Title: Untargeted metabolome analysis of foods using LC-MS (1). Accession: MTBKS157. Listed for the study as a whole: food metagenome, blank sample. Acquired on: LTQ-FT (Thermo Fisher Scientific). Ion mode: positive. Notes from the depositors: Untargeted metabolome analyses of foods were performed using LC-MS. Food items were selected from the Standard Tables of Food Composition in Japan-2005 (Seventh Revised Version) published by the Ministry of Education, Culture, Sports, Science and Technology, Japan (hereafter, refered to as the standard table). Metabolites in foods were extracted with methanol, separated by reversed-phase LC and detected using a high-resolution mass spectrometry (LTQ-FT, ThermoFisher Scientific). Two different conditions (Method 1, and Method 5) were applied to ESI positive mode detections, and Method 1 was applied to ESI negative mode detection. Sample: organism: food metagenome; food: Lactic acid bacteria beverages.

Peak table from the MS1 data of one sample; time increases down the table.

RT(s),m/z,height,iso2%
2219,633.049,4.0e4,-
2219,650.812,2.7e4,-
2219,633.297,2.6e4,-
2224,622.311,2.9e4,-
2224,468.896,2.1e4,-
2224,339.166,1.8e4,-
2229,610.048,3.0e4,-
2233,878.425,5.9e4,-
2233,592.538,5.3e4,-
2233,529.917,4.2e4,-
2233,385.168,3.5e4,-
2233,429.726,3.3e4,-
2233,642.644,1.8e4,-
2238,434.221,8.6e4,-
2238,894.396,4.8e4,-
2238,868.424,1.6e4,-
2242,652.817,6.9e4,-
2242,587.961,5.3e4,-
2242,666.661,4.9e4,-
2242,659.342,2.9e4,-
2242,795.362,1.6e4,-
2247,663.251,7.4e4,-
2247,644.804,7.2e4,-
2247,614.737,2.3e4,-
2247,735.358,2.2e4,-
2247,571.310,2.0e4,-
2247,518.461,1.4e4,-
2252,621.313,5.6e4,-
2252,592.288,4.6e4,-
2252,959.673,1.8e4,-
2252,747.084,1.6e4,-
2257,569.782,2.6e4,-
2257,797.861,2.4e4,-
2262,552.025,4.9e4,-
2262,551.774,3.2e4,-
2267,1140.616,3.5e4,-
2272,571.788,7.6e4,-
2272,787.422,6.0e4,-
2272,652.402,5.6e4,-
2272,677.012,2.6e4,-
